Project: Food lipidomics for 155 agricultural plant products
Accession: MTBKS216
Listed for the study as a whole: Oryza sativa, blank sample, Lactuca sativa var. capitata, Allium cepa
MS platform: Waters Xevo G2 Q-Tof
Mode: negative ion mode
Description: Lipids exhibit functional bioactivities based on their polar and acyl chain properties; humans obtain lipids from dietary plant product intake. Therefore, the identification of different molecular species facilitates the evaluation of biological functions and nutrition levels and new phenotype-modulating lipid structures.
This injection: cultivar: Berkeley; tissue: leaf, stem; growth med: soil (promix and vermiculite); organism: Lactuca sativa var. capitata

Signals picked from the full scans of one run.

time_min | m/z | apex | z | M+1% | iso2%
1.94 | 671.4616 | 2.5e2 | - | - | -
1.94 | 132.8651 | 2.4e2 | - | - | -
1.94 | 221.8438 | 1.6e2 | - | - | -
1.95 | 124.0503 | 5.4e2 | - | - | -
1.95 | 102.9477 | 1.6e2 | - | - | -
1.96 | 210.9491 | 4.2e2 | - | - | -
1.96 | 453.2872 | 2.6e2 | - | - | -
1.96 | 695.4571 | 3.2e2 | - | - | -
1.96 | 169.8725 | 3.1e2 | - | - | -
1.97 | 148.0478 | 2.0e2 | - | - | -
1.97 | 174.9574 | 1.5e2 | - | - | -
1.97 | 106.0396 | 2.6e2 | - | - | -
1.97 | 168.8828 | 2.6e2 | - | - | -
1.98 | 180.9240 | 3.3e2 | - | - | -
1.98 | 189.8583 | 4.9e2 | - | - | -
1.98 | 136.0528 | 3.6e2 | - | - | -
2.00 | 180.9202 | 2.0e2 | - | - | -
2.01 | 109.0430 | 5.9e2 | - | - | -
2.01 | 141.8716 | 2.8e2 | - | - | -
2.01 | 746.4471 | 1.6e2 | - | - | -
2.01 | 132.8687 | 2.7e2 | - | - | -
2.01 | 143.8643 | 2.4e2 | - | - | -
2.01 | 322.7158 | 3.8e2 | - | - | -
2.01 | 189.8579 | 3.2e2 | - | - | -
2.03 | 195.8119 | 3.3e2 | - | - | -
2.04 | 438.0970 | 6.0e2 | - | - | -
2.04 | 197.8081 | 3.5e2 | - | - | -
2.04 | 200.1699 | 2.8e2 | - | - | -
2.04 | 446.0446 | 2.3e2 | - | - | -
2.04 | 506.0489 | 1.8e2 | - | - | -
2.05 | 160.8430 | 5.4e2 | - | - | -
2.05 | 103.0399 | 4.9e2 | - | - | -
2.05 | 917.4800 | 2.0e2 | - | - | -
2.05 | 411.0843 | 1.9e2 | - | - | -
2.06 | 221.8385 | 3.2e2 | - | - | -
2.06 | 916.4961 | 4.4e2 | - | - | -
2.07 | 658.4130 | 4.9e2 | - | - | -
2.08 | 221.8448 | 2.5e2 | - | - | -
2.08 | 693.4454 | 2.5e2 | - | - | -
2.08 | 206.9782 | 2.0e2 | - | - | -
2.09 | 109.0430 | 5.5e2 | - | - | -
2.09 | 143.8639 | 4.2e2 | - | - | -
2.09 | 537.3324 | 2.6e2 | - | - | -
2.09 | 669.4487 | 1.7e2 | - | - | -
2.09 | 656.2150 | 3.3e2 | - | - | -
2.09 | 106.0415 | 2.1e2 | - | - | -
2.09 | 219.8474 | 3.4e2 | - | - | -
2.09 | 537.3244 | 3.4e2 | - | - | -
2.10 | 144.8823 | 4.2e2 | - | - | -
2.11 | 164.8345 | 2.6e2 | - | - | -
2.11 | 210.9495 | 3.0e2 | - | - | -
2.11 | 180.9267 | 2.1e2 | - | - | -
2.11 | 189.8605 | 1.8e2 | - | - | -
2.11 | 255.8199 | 1.6e2 | - | - | -
2.11 | 768.4442 | 6.2e2 | 1 | 61 | -
2.11 | 199.8059 | 5.3e2 | - | - | -
2.12 | 195.8140 | 3.0e2 | - | - | -
2.12 | 695.4623 | 3.0e2 | - | - | -
2.12 | 675.4157 | 2.4e2 | - | - | -
2.12 | 141.8641 | 1.9e2 | - | - | -
2.12 | 671.4720 | 1.7e2 | - | - | -
2.12 | 180.9242 | 4.1e2 | - | - | -
2.13 | 109.0420 | 5.3e2 | - | - | -
2.13 | 178.9789 | 1.6e2 | - | - | -
2.13 | 656.3955 | 4.7e2 | - | - | -
2.13 | 137.0083 | 3.0e2 | - | - | -
2.14 | 187.8651 | 3.1e2 | - | - | -
2.14 | 146.8737 | 1.9e2 | - | - | -
2.14 | 171.1426 | 2.7e2 | - | - | -
2.15 | 162.8427 | 4.4e2 | - | - | -
2.15 | 141.8675 | 3.1e2 | - | - | -
2.16 | 144.8843 | 5.9e2 | - | - | -
2.16 | 551.3485 | 2.0e2 | - | - | -
2.16 | 142.8808 | 1.8e2 | - | - | -
2.17 | 197.8096 | 2.6e2 | - | - | -
2.17 | 602.3418 | 1.7e2 | - | - | -
2.18 | 169.8775 | 1.9e2 | - | - | -
2.19 | 195.8114 | 4.1e2 | - | - | -
2.20 | 322.7188 | 1.9e2 | - | - | -
2.20 | 612.3826 | 4.6e2 | - | - | -
2.21 | 601.3407 | 2.3e2 | - | - | -
2.21 | 219.8473 | 4.2e2 | - | - | -
2.21 | 401.0877 | 3.6e2 | - | - | -
2.21 | 602.3368 | 2.1e2 | - | - | -
2.21 | 550.3608 | 3.9e2 | - | - | -
2.21 | 164.8366 | 2.3e2 | - | - | -
2.21 | 174.9556 | 2.0e2 | - | - | -
2.21 | 132.8732 | 1.5e2 | - | - | -
2.22 | 221.8450 | 2.1e2 | - | - | -
2.22 | 631.3942 | 4.1e2 | - | - | -
2.22 | 143.8642 | 3.9e2 | - | - | -
2.22 | 189.8598 | 3.2e2 | - | - | -
2.23 | 627.3522 | 2.4e2 | - | - | -
2.23 | 671.4631 | 1.9e2 | - | - | -
2.23 | 299.0010 | 1.7e2 | - | - | -
2.23 | 601.3496 | 1.8e2 | - | - | -
2.23 | 318.7182 | 1.6e2 | - | - | -
2.24 | 197.8045 | 4.1e2 | - | - | -
2.24 | 320.7170 | 2.9e2 | - | - | -
2.24 | 134.8671 | 2.5e2 | - | - | -
2.24 | 221.8410 | 2.2e2 | - | - | -
2.25 | 693.4524 | 1.6e2 | - | - | -
2.25 | 199.8029 | 3.4e2 | - | - | -
2.26 | 189.8545 | 3.0e2 | - | - | -
2.26 | 742.4507 | 2.5e2 | - | - | -
2.26 | 142.8814 | 2.5e2 | - | - | -
2.26 | 695.4607 | 2.4e2 | - | - | -
2.27 | 662.4332 | 2.1e2 | - | - | -
2.27 | 758.3932 | 3.3e2 | - | - | -
2.28 | 187.8627 | 5.8e2 | - | - | -
2.28 | 746.4716 | 3.0e2 | - | - | -
2.28 | 199.8091 | 2.5e2 | - | - | -
2.28 | 164.8367 | 2.3e2 | - | - | -
2.28 | 221.8427 | 3.8e2 | - | - | -
2.28 | 194.0847 | 1.8e2 | - | - | -
2.28 | 214.8817 | 1.8e2 | - | - | -
2.28 | 162.8386 | 6.7e2 | - | - | -
2.28 | 812.5089 | 4.9e2 | - | - | -
2.28 | 322.7131 | 3.1e2 | - | - | -
2.29 | 146.8785 | 2.0e2 | - | - | -
2.29 | 693.4455 | 3.8e2 | - | - | -
2.29 | 143.8674 | 3.0e2 | - | - | -
2.29 | 478.1382 | 2.3e2 | - | - | -
2.29 | 425.1006 | 2.0e2 | - | - | -
2.30 | 160.8418 | 6.5e2 | - | - | -
2.30 | 695.4583 | 2.7e2 | - | - | -
2.30 | 764.4812 | 2.0e2 | - | - | -
2.30 | 813.5094 | 1.9e2 | - | - | -
2.30 | 160.8387 | 5.8e2 | - | - | -
2.30 | 857.5029 | 2.6e2 | - | - | -
2.31 | 610.3646 | 6.0e2 | - | - | -
2.31 | 695.4734 | 2.7e2 | - | - | -
2.31 | 318.7128 | 1.6e2 | - | - | -
2.32 | 755.4467 | 3.7e2 | - | - | -
2.32 | 206.9732 | 1.5e2 | - | - | -
2.32 | 671.4664 | 2.6e2 | - | - | -
2.32 | 144.8796 | 2.1e2 | - | - | -
2.32 | 180.9266 | 1.5e2 | - | - | -
2.33 | 610.3746 | 6.4e2 | - | - | -
2.33 | 707.4363 | 2.9e2 | - | - | -
2.33 | 748.4779 | 2.1e2 | - | - | -
2.33 | 110.0406 | 1.8e2 | - | - | -
2.33 | 257.8163 | 1.6e2 | - | - | -
2.35 | 187.8589 | 3.9e2 | - | - | -
2.35 | 180.9205 | 3.1e2 | - | - | -
2.35 | 130.0409 | 1.6e2 | - | - | -
2.35 | 106.0415 | 1.9e2 | - | - | -
2.36 | 677.4303 | 2.2e2 | - | - | -
2.37 | 766.4396 | 2.9e2 | - | - | -
2.37 | 255.8173 | 1.7e2 | - | - | -
2.37 | 423.1428 | 2.5e2 | - | - | -
2.38 | 765.4538 | 4.0e2 | - | - | -
2.38 | 199.8045 | 3.4e2 | - | - | -
2.38 | 221.8408 | 3.3e2 | - | - | -
2.38 | 756.4036 | 2.0e2 | - | - | -
2.39 | 870.5212 | 3.8e2 | - | - | -
2.39 | 746.4651 | 3.6e2 | - | - | -
2.40 | 607.4027 | 6.4e2 | - | - | -
2.40 | 671.4555 | 3.8e2 | - | - | -
2.40 | 197.8123 | 5.7e2 | - | - | -
2.40 | 774.4590 | 5.4e2 | 1 | 48 | -
2.40 | 162.8435 | 4.4e2 | - | - | -
2.40 | 688.4256 | 3.6e2 | - | - | -
2.40 | 663.4103 | 3.0e2 | - | - | -
2.40 | 164.8394 | 1.8e2 | - | - | -
2.40 | 160.8393 | 3.9e2 | - | - | -
2.41 | 637.3818 | 2.6e2 | - | - | -
2.41 | 851.4446 | 2.8e2 | - | - | -
2.41 | 221.8441 | 2.5e2 | - | - | -
2.42 | 693.4450 | 2.8e2 | - | - | -
2.42 | 320.7195 | 2.4e2 | - | - | -
2.42 | 869.4781 | 2.9e2 | - | - | -
2.42 | 607.3926 | 2.6e2 | - | - | -
2.42 | 219.8438 | 2.6e2 | - | - | -
2.43 | 672.4677 | 2.8e2 | - | - | -
2.43 | 719.4739 | 1.6e2 | - | - | -
2.43 | 187.8607 | 4.3e2 | - | - | -
2.43 | 724.4756 | 3.1e2 | - | - | -
2.44 | 659.4234 | 3.2e2 | - | - | -
2.44 | 718.4535 | 2.8e2 | - | - | -
2.44 | 694.4510 | 1.5e2 | - | - | -
2.44 | 853.4884 | 5.8e2 | - | - | -
2.44 | 717.4369 | 5.1e2 | - | - | -
2.45 | 647.4277 | 4.0e2 | - | - | -
2.45 | 141.8670 | 3.2e2 | - | - | -
2.45 | 182.9155 | 3.0e2 | - | - | -
2.45 | 255.8245 | 2.5e2 | - | - | -
2.45 | 322.7202 | 2.0e2 | - | - | -
2.45 | 144.8794 | 1.8e2 | - | - | -
2.45 | 851.4945 | 1.5e2 | - | - | -
2.46 | 189.8562 | 3.1e2 | - | - | -
2.46 | 671.4733 | 2.4e2 | - | - | -
2.47 | 180.9229 | 2.7e2 | - | - | -
2.47 | 106.0414 | 2.2e2 | - | - | -
2.47 | 132.8691 | 1.6e2 | - | - | -
2.47 | 788.5001 | 4.9e2 | - | - | -
2.47 | 160.8408 | 6.4e2 | - | - | -
2.47 | 322.7158 | 2.2e2 | - | - | -
2.48 | 740.4679 | 1.6e2 | - | - | -
2.48 | 182.9234 | 2.0e2 | - | - | -
